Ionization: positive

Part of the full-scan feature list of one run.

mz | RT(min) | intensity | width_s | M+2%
154.966 | 15.11 | 1.4e1 | 6 | -
440.429 | 15.11 | 1.3e1 | 8 | -
494.470 | 15.12 | 5.4e1 | 7 | -
515.348 | 15.12 | 3.4e1 | 6 | -
509.490 | 15.12 | 3.1e1 | 7 | -
640.568 | 15.12 | 1.3e1 | 3 | -
125.970 | 15.12 | 1.2e1 | 6 | -
574.521 | 15.13 | 4.8e1 | 4 | -
549.523 | 15.13 | 2.9e1 | 4 | -
690.665 | 15.13 | 2.5e1 | 6 | -
633.621 | 15.13 | 2.2e1 | 5 | -
592.573 | 15.14 | 5.7e1 | 4 | -
145.954 | 15.14 | 5.7e1 | 8 | -
610.602 | 15.14 | 4.3e1 | 3 | -
577.532 | 15.14 | 3.2e1 | 5 | -
245.881 | 15.14 | 2.8e1 | 4 | -
110.017 | 15.14 | 2.5e1 | 23 | -
603.545 | 15.14 | 2.5e1 | 6 | -
541.546 | 15.14 | 2.1e1 | 5 | -
611.621 | 15.14 | 1.9e1 | 5 | -
499.505 | 15.14 | 1.4e1 | 4 | -
534.500 | 15.14 | 6.1e1 | 4 | -
634.617 | 15.14 | 4.5e1 | 4 | -
574.532 | 15.14 | 4.5e1 | 13 | -
618.594 | 15.14 | 4.1e1 | 13 | -
644.603 | 15.14 | 3.6e1 | 10 | -
559.366 | 15.14 | 3.1e1 | 11 | -
679.658 | 15.14 | 1.3e1 | 4 | -
522.496 | 15.15 | 7.0e1 | 11 | -
482.464 | 15.15 | 5.2e1 | 6 | -
622.630 | 15.15 | 4.8e1 | 3 | -
618.579 | 15.15 | 4.8e1 | 6 | -
546.489 | 15.15 | 4.3e1 | 9 | -
660.631 | 15.15 | 3.8e1 | 12 | -
165.988 | 15.15 | 3.7e1 | 12 | -
554.418 | 15.15 | 2.7e1 | 4 | -
631.583 | 15.15 | 2.3e1 | 9 | -
495.464 | 15.15 | 2.1e1 | 9 | -
101.506 | 15.16 | 4.1e1 | 25 | -
649.629 | 15.16 | 3.1e1 | 3 | -
688.671 | 15.16 | 2.8e1 | 13 | -
114.014 | 15.16 | 2.8e1 | 10 | -
117.961 | 15.16 | 2.6e1 | 16 | -
124.964 | 15.16 | 1.4e1 | 7 | -
306.901 | 15.16 | 1.3e1 | 4 | -
540.540 | 15.17 | 6.8e1 | 6 | -
560.509 | 15.17 | 5.4e1 | 10 | -
638.650 | 15.17 | 3.8e1 | 3 | -
313.265 | 15.17 | 3.6e1 | 4 | -
581.568 | 15.17 | 3.2e1 | 8 | -
541.554 | 15.17 | 2.0e1 | 3 | -
529.242 | 15.17 | 1.8e1 | 4 | -
562.531 | 15.18 | 6.5e1 | 11 | -
594.588 | 15.18 | 6.3e1 | 21 | -
182.962 | 15.19 | 6.8e1 | 28 | -
578.561 | 15.19 | 6.1e1 | 11 | -
590.552 | 15.19 | 5.6e1 | 5 | -
596.611 | 15.19 | 5.1e1 | 8 | -
512.508 | 15.19 | 4.4e1 | 3 | -
646.616 | 15.19 | 3.8e1 | 6 | -
511.497 | 15.19 | 3.3e1 | 4 | -
672.647 | 15.19 | 2.6e1 | 3 | -
589.543 | 15.19 | 2.5e1 | 5 | -
442.440 | 15.19 | 1.6e1 | 4 | -
671.608 | 15.19 | 1.6e1 | 6 | -
136.026 | 15.19 | 1.1e1 | 3 | -
576.540 | 15.20 | 6.8e1 | 15 | -
523.499 | 15.20 | 3.7e1 | 7 | -
619.583 | 15.20 | 2.3e1 | 6 | -
521.478 | 15.20 | 2.3e1 | 7 | -
698.660 | 15.20 | 2.1e1 | 6 | -
626.657 | 15.20 | 1.7e1 | 6 | -
476.427 | 15.20 | 1.5e1 | 4 | -
115.964 | 15.20 | 5.0e1 | 30 | -
593.583 | 15.20 | 3.1e1 | 4 | -
100.957 | 15.20 | 2.7e1 | 17 | -
510.495 | 15.21 | 7.3e1 | 20 | -
588.537 | 15.21 | 5.2e1 | 8 | -
634.628 | 15.21 | 5.0e1 | 4 | -
468.448 | 15.21 | 3.1e1 | 7 | -
689.671 | 15.21 | 2.1e1 | 5 | -
728.691 | 15.21 | 1.9e1 | 8 | -
369.296 | 15.22 | 5.9e1 | 5 | -
496.475 | 15.22 | 5.5e1 | 5 | -
632.597 | 15.22 | 4.7e1 | 12 | -
101.008 | 15.22 | 3.5e1 | 16 | -
549.505 | 15.22 | 3.1e1 | 3 | -
676.664 | 15.22 | 3.0e1 | 3 | -
702.663 | 15.22 | 2.9e1 | 4 | -
605.589 | 15.22 | 2.7e1 | 4 | -
640.583 | 15.22 | 1.8e1 | 4 | -
710.646 | 15.22 | 1.6e1 | 5 | -
506.464 | 15.23 | 5.2e1 | 25 | -
617.566 | 15.23 | 3.1e1 | 6 | -
519.455 | 15.23 | 2.0e1 | 7 | -
559.484 | 15.23 | 1.8e1 | 3 | -
156.985 | 15.23 | 1.5e1 | 4 | -
113.512 | 15.23 | 1.5e1 | 8 | -
167.988 | 15.23 | 1.3e1 | 4 | -
606.584 | 15.24 | 6.7e1 | 8 | -
592.573 | 15.24 | 5.7e1 | 3 | -
157.083 | 15.24 | 5.5e1 | 17 | -
498.503 | 15.24 | 5.3e1 | 13 | -
507.261 | 15.24 | 5.2e1 | 4 | -
515.357 | 15.24 | 4.3e1 | 8 | -
563.525 | 15.24 | 3.0e1 | 6 | -
513.513 | 15.24 | 1.9e1 | 6 | -
478.428 | 15.24 | 1.7e1 | 4 | -
616.564 | 15.25 | 4.5e1 | 8 | -
480.442 | 15.25 | 4.2e1 | 6 | -
664.647 | 15.25 | 3.9e1 | 5 | -
520.484 | 15.25 | 6.3e1 | 28 | -
145.958 | 15.25 | 4.7e1 | 8 | -
470.473 | 15.25 | 3.0e1 | 6 | -
640.593 | 15.25 | 2.8e1 | 4 | -
692.705 | 15.25 | 2.8e1 | 7 | -
556.561 | 15.25 | 2.2e1 | 5 | -
114.016 | 15.25 | 1.9e1 | 6 | -
740.674 | 15.25 | 1.7e1 | 8 | -
534.504 | 15.26 | 6.9e1 | 5 | -
186.980 | 15.26 | 5.4e1 | 10 | -
596.600 | 15.26 | 5.1e1 | 8 | -
223.989 | 15.26 | 4.4e1 | 17 | -
602.564 | 15.26 | 4.1e1 | 11 | -
539.534 | 15.26 | 3.8e1 | 3 | -
614.546 | 15.26 | 3.4e1 | 3 | -
456.438 | 15.26 | 2.3e1 | 5 | -
490.432 | 15.26 | 2.1e1 | 2 | -
137.965 | 15.26 | 1.8e1 | 3 | -
158.968 | 15.26 | 1.8e1 | 4 | -
610.606 | 15.27 | 5.1e1 | 4 | -
537.517 | 15.27 | 4.3e1 | 9 | -
558.499 | 15.27 | 3.0e1 | 6 | -
609.610 | 15.27 | 3.0e1 | 8 | -
581.569 | 15.27 | 2.6e1 | 7 | -
666.677 | 15.27 | 2.5e1 | 3 | -
124.966 | 15.27 | 1.4e1 | 4 | -
927.250 | 15.27 | 1.2e1 | 3 | -
630.586 | 15.28 | 4.9e1 | 12 | -
518.458 | 15.28 | 3.0e1 | 5 | -
661.635 | 15.28 | 2.5e1 | 6 | -
442.432 | 15.28 | 1.4e1 | 5 | -
496.481 | 15.29 | 6.6e1 | 41 | -
648.632 | 15.29 | 5.0e1 | 10 | -
471.324 | 15.29 | 4.8e1 | 8 | -
549.510 | 15.29 | 4.6e1 | 13 | -
663.647 | 15.29 | 2.8e1 | 3 | -
478.442 | 15.29 | 2.1e1 | 4 | -
680.694 | 15.29 | 1.9e1 | 4 | -
613.525 | 15.29 | 1.8e1 | 3 | -
620.599 | 15.30 | 5.9e1 | 6 | -
622.623 | 15.30 | 5.7e1 | 8 | -
610.615 | 15.30 | 5.1e1 | 5 | -
142.990 | 15.30 | 4.5e1 | 13 | -
686.646 | 15.30 | 3.3e1 | 8 | -
453.784 | 15.30 | 2.9e1 | 7 | -
651.659 | 15.30 | 2.4e1 | 4 | -
714.670 | 15.30 | 1.9e1 | 5 | -
505.248 | 15.30 | 1.1e1 | 5 | -
634.617 | 15.31 | 6.4e1 | 7 | -
144.981 | 15.31 | 6.1e1 | 32 | -
525.510 | 15.31 | 3.6e1 | 5 | -
101.008 | 15.31 | 3.2e1 | 7 | -
572.512 | 15.31 | 4.5e1 | 17 | -
514.526 | 15.31 | 2.6e1 | 5 | -
500.513 | 15.31 | 2.0e1 | 3 | -
674.657 | 15.32 | 3.4e1 | 4 | -
511.500 | 15.32 | 3.1e1 | 6 | -
504.453 | 15.32 | 2.7e1 | 3 | -
730.700 | 15.32 | 1.3e1 | 4 | -
593.270 | 15.33 | 5.7e1 | 3 | -
507.270 | 15.33 | 3.7e1 | 3 | -
509.480 | 15.33 | 2.9e1 | 5 | -
137.962 | 15.33 | 1.1e1 | 6 | -
438.397 | 15.33 | 1.1e1 | 6 | -
638.642 | 15.34 | 4.8e1 | 4 | -
549.520 | 15.34 | 4.4e1 | 4 | -
619.594 | 15.34 | 3.4e1 | 9 | -
690.685 | 15.34 | 2.8e1 | 12 | -
471.476 | 15.34 | 1.5e1 | 8 | -
113.514 | 15.34 | 1.4e1 | 7 | -
157.081 | 15.35 | 7.3e1 | 17 | -
546.497 | 15.35 | 5.8e1 | 8 | -
484.482 | 15.35 | 4.3e1 | 15 | -
498.493 | 15.35 | 4.1e1 | 6 | -
645.605 | 15.35 | 3.2e1 | 3 | -
521.488 | 15.35 | 2.5e1 | 8 | -
671.602 | 15.35 | 1.8e1 | 4 | -
156.989 | 15.35 | 1.5e1 | 7 | -
506.463 | 15.36 | 4.8e1 | 11 | -
660.630 | 15.36 | 4.6e1 | 5 | -
468.454 | 15.36 | 3.4e1 | 6 | -
165.988 | 15.36 | 3.3e1 | 10 | -
146.985 | 15.36 | 3.2e1 | 3 | -
670.623 | 15.36 | 2.5e1 | 4 | -
541.545 | 15.36 | 2.4e1 | 4 | -
744.723 | 15.36 | 1.6e1 | 8 | -
113.961 | 15.36 | 1.2e1 | 3 | -
102.506 | 15.36 | 1.0e1 | 4 | -
672.628 | 15.36 | 3.8e1 | 6 | -
138.976 | 15.36 | 3.3e1 | 12 | -
510.493 | 15.37 | 7.1e1 | 5 | -
660.642 | 15.37 | 5.1e1 | 13 | -
579.561 | 15.37 | 4.7e1 | 17 | -
504.448 | 15.37 | 3.0e1 | 2 | -
466.437 | 15.37 | 2.8e1 | 3 | -
673.658 | 15.37 | 1.8e1 | 4 | -
244.884 | 15.37 | 1.2e1 | 7 | -
508.484 | 15.38 | 6.8e1 | 26 | -
512.517 | 15.38 | 5.2e1 | 12 | -
427.296 | 15.38 | 5.2e1 | 10 | -
586.526 | 15.38 | 4.5e1 | 15 | -
635.624 | 15.38 | 3.8e1 | 4 | -
591.560 | 15.38 | 3.6e1 | 5 | -
597.604 | 15.38 | 3.0e1 | 6 | -
509.494 | 15.38 | 2.7e1 | 6 | -
648.638 | 15.39 | 5.5e1 | 7 | -
494.469 | 15.39 | 5.4e1 | 7 | -
586.536 | 15.39 | 4.6e1 | 5 | -
558.507 | 15.39 | 4.0e1 | 2 | -
642.574 | 15.39 | 3.4e1 | 4 | -
101.009 | 15.39 | 3.4e1 | 5 | -
617.576 | 15.39 | 2.7e1 | 5 | -
101.964 | 15.39 | 1.8e1 | 18 | -
385.284 | 15.39 | 1.2e1 | 7 | -
243.883 | 15.40 | 5.8e1 | 15 | -
574.531 | 15.40 | 5.6e1 | 8 | -
676.661 | 15.40 | 4.0e1 | 2 | -
570.590 | 15.40 | 2.4e1 | 5 | -
422.354 | 15.40 | 2.3e1 | 6 | -
732.741 | 15.40 | 1.7e1 | 6 | -
510.501 | 15.41 | 6.6e1 | 7 | -
662.647 | 15.41 | 4.5e1 | 14 | -
142.988 | 15.41 | 3.8e1 | 13 | -
674.644 | 15.41 | 3.5e1 | 4 | -
480.455 | 15.41 | 3.5e1 | 5 | -
544.481 | 15.41 | 3.3e1 | 10 | -
226.955 | 15.41 | 1.9e1 | 6 | -
732.701 | 15.41 | 1.9e1 | 5 | -
490.434 | 15.41 | 1.8e1 | 6 | -
622.623 | 15.42 | 6.3e1 | 4 | -
632.594 | 15.42 | 5.2e1 | 3 | -
579.570 | 15.42 | 4.7e1 | 6 | -
621.610 | 15.42 | 4.1e1 | 15 | -
561.510 | 15.42 | 3.5e1 | 5 | -
535.491 | 15.42 | 3.3e1 | 8 | -
639.652 | 15.42 | 2.6e1 | 5 | -
158.962 | 15.42 | 2.0e1 | 7 | -
622.614 | 15.42 | 6.4e1 | 7 | -
494.461 | 15.42 | 5.4e1 | 9 | -
686.650 | 15.42 | 3.2e1 | 8 | -
712.644 | 15.42 | 2.9e1 | 5 | -
704.687 | 15.42 | 2.7e1 | 9 | -
497.485 | 15.42 | 2.5e1 | 14 | -
685.613 | 15.42 | 2.0e1 | 5 | -
481.445 | 15.42 | 1.9e1 | 9 | -
539.532 | 15.43 | 3.8e1 | 5 | -
518.472 | 15.43 | 3.6e1 | 4 | -
527.527 | 15.43 | 2.8e1 | 9 | -
124.964 | 15.43 | 1.2e1 | 6 | -
620.608 | 15.44 | 7.4e1 | 9 | -
140.991 | 15.44 | 7.3e1 | 3 | -
632.604 | 15.44 | 6.6e1 | 6 | -
101.071 | 15.44 | 6.0e1 | 10 | -
565.547 | 15.44 | 5.7e1 | 14 | -
577.544 | 15.44 | 4.7e1 | 8 | -
537.524 | 15.44 | 4.5e1 | 4 | -
558.496 | 15.44 | 4.3e1 | 10 | -
609.615 | 15.44 | 3.2e1 | 3 | -
659.622 | 15.44 | 2.9e1 | 9 | -
625.635 | 15.44 | 2.3e1 | 6 | -
610.611 | 15.45 | 6.3e1 | 3 | -
644.602 | 15.45 | 4.6e1 | 12 | -
551.540 | 15.45 | 4.1e1 | 6 | -
542.545 | 15.45 | 3.6e1 | 6 | -
468.440 | 15.45 | 3.2e1 | 5 | -
589.545 | 15.45 | 3.0e1 | 4 | -
671.604 | 15.45 | 1.7e1 | 4 | -
442.427 | 15.45 | 1.5e1 | 3 | -
636.631 | 15.46 | 6.2e1 | 11 | -
510.503 | 15.46 | 6.1e1 | 4 | -
646.622 | 15.46 | 5.2e1 | 5 | -
619.583 | 15.46 | 4.4e1 | 6 | -
575.515 | 15.46 | 3.5e1 | 5 | -
600.540 | 15.46 | 3.4e1 | 2 | -
584.588 | 15.46 | 2.9e1 | 7 | -
569.571 | 15.46 | 2.8e1 | 10 | -
507.467 | 15.46 | 2.7e1 | 6 | -
110.016 | 15.46 | 1.4e1 | 5 | -
634.624 | 15.47 | 6.0e1 | 3 | -
664.668 | 15.47 | 5.0e1 | 10 | -
563.533 | 15.47 | 4.5e1 | 12 | -
688.659 | 15.47 | 3.5e1 | 5 | -
165.989 | 15.47 | 3.4e1 | 11 | -
101.505 | 15.47 | 3.1e1 | 16 | -
146.978 | 15.47 | 3.1e1 | 6 | -
504.456 | 15.47 | 2.5e1 | 5 | -
546.490 | 15.47 | 6.3e1 | 4 | -
383.274 | 15.47 | 5.1e1 | 4 | -
117.957 | 15.47 | 1.4e1 | 12 | -
313.241 | 15.47 | 1.4e1 | 5 | -
658.613 | 15.48 | 5.0e1 | 8 | -
539.525 | 15.48 | 4.5e1 | 3 | -
591.568 | 15.48 | 3.5e1 | 5 | -
452.412 | 15.48 | 1.3e1 | 5 | -
638.647 | 15.49 | 5.3e1 | 4 | -
644.612 | 15.49 | 4.7e1 | 5 | -
115.967 | 15.49 | 4.1e1 | 7 | -
716.681 | 15.49 | 2.5e1 | 5 | -
742.692 | 15.49 | 1.6e1 | 5 | -
618.590 | 15.50 | 6.8e1 | 13 | -
141.982 | 15.50 | 6.5e1 | 10 | -
605.587 | 15.50 | 3.6e1 | 3 | -
527.539 | 15.50 | 3.4e1 | 4 | -
492.443 | 15.50 | 3.1e1 | 13 | -
547.500 | 15.50 | 2.5e1 | 5 | -
306.887 | 15.50 | 1.5e1 | 4 | -
588.545 | 15.51 | 7.2e1 | 10 | -
482.465 | 15.51 | 4.6e1 | 11 | -
637.631 | 15.51 | 3.8e1 | 5 | -
504.445 | 15.51 | 2.8e1 | 6 | -
673.616 | 15.51 | 2.8e1 | 6 | -
507.478 | 15.51 | 2.3e1 | 5 | -
705.701 | 15.51 | 2.0e1 | 3 | -
596.601 | 15.52 | 6.7e1 | 10 | -
670.627 | 15.52 | 2.5e1 | 7 | -
101.964 | 15.52 | 1.6e1 | 12 | -
450.395 | 15.52 | 1.4e1 | 5 | -
443.332 | 15.52 | 1.3e1 | 11 | -
622.616 | 15.53 | 6.6e1 | 5 | -
532.481 | 15.53 | 5.3e1 | 29 | -
143.069 | 15.53 | 3.1e1 | 7 | -
341.269 | 15.53 | 1.4e1 | 6 | -
442.427 | 15.53 | 1.4e1 | 3 | -
581.578 | 15.53 | 4.7e1 | 5 | -
595.592 | 15.53 | 4.2e1 | 4 | -
145.956 | 15.53 | 3.9e1 | 12 | -
649.635 | 15.53 | 3.8e1 | 4 | -
633.616 | 15.53 | 3.7e1 | 4 | -
509.487 | 15.53 | 3.1e1 | 7 | -
457.328 | 15.53 | 2.9e1 | 8 | -
663.652 | 15.53 | 2.7e1 | 9 | -
453.779 | 15.53 | 1.9e1 | 8 | -
510.496 | 15.54 | 7.4e1 | 8 | -
537.510 | 15.54 | 4.8e1 | 8 | -
570.485 | 15.54 | 3.0e1 | 4 | -
530.471 | 15.54 | 2.6e1 | 7 | -
668.626 | 15.54 | 2.5e1 | 5 | -
712.653 | 15.54 | 1.8e1 | 6 | -
284.912 | 15.54 | 1.5e1 | 9 | -
585.501 | 15.54 | 1.5e1 | 5 | -
283.224 | 15.54 | 1.1e1 | 4 | -
102.507 | 15.54 | 1.0e1 | 6 | -
638.643 | 15.55 | 5.8e1 | 11 | -
546.499 | 15.55 | 5.8e1 | 4 | -
520.477 | 15.55 | 5.1e1 | 4 | -
185.983 | 15.55 | 1.6e1 | 5 | -
507.277 | 15.55 | 1.5e1 | 5 | -
560.512 | 15.56 | 7.2e1 | 46 | -
506.465 | 15.56 | 4.8e1 | 18 | -
661.632 | 15.56 | 4.3e1 | 4 | -
647.621 | 15.56 | 3.9e1 | 9 | -
306.895 | 15.56 | 1.8e1 | 7 | -
651.656 | 15.57 | 4.1e1 | 4 | -
690.689 | 15.57 | 3.9e1 | 7 | -
518.463 | 15.57 | 3.8e1 | 11 | -
656.596 | 15.57 | 3.8e1 | 9 | -
575.527 | 15.57 | 3.3e1 | 4 | -
593.576 | 15.58 | 5.3e1 | 23 | -
512.510 | 15.58 | 5.0e1 | 12 | -
577.550 | 15.58 | 4.9e1 | 9 | -
589.538 | 15.58 | 3.8e1 | 11 | -
666.673 | 15.58 | 3.7e1 | 5 | -
645.608 | 15.58 | 3.1e1 | 5 | -
760.735 | 15.58 | 1.9e1 | 3 | -
617.573 | 15.58 | 3.4e1 | 10 | -
601.552 | 15.58 | 2.9e1 | 6 | -
146.977 | 15.58 | 2.9e1 | 3 | -
675.653 | 15.58 | 2.8e1 | 16 | -
505.447 | 15.58 | 1.7e1 | 4 | -
490.428 | 15.58 | 1.6e1 | 7 | -
697.630 | 15.58 | 1.3e1 | 6 | -
604.576 | 15.59 | 7.4e1 | 24 | -
650.640 | 15.59 | 5.5e1 | 6 | -
482.463 | 15.59 | 5.0e1 | 5 | -
607.584 | 15.59 | 4.5e1 | 5 | -
637.648 | 15.59 | 3.8e1 | 6 | -
115.963 | 15.59 | 2.5e1 | 15 | -
485.475 | 15.59 | 1.6e1 | 6 | -
624.634 | 15.60 | 6.4e1 | 15 | -
508.480 | 15.60 | 6.2e1 | 3 | -
484.483 | 15.60 | 4.3e1 | 7 | -
504.456 | 15.60 | 2.9e1 | 5 | -
103.956 | 15.60 | 2.8e1 | 22 | -
559.490 | 15.60 | 1.8e1 | 5 | -
617.424 | 15.60 | 1.3e1 | 4 | -
662.648 | 15.61 | 6.3e1 | 11 | -
591.567 | 15.61 | 5.3e1 | 6 | -
182.960 | 15.61 | 4.7e1 | 6 | -
642.577 | 15.61 | 4.5e1 | 4 | -
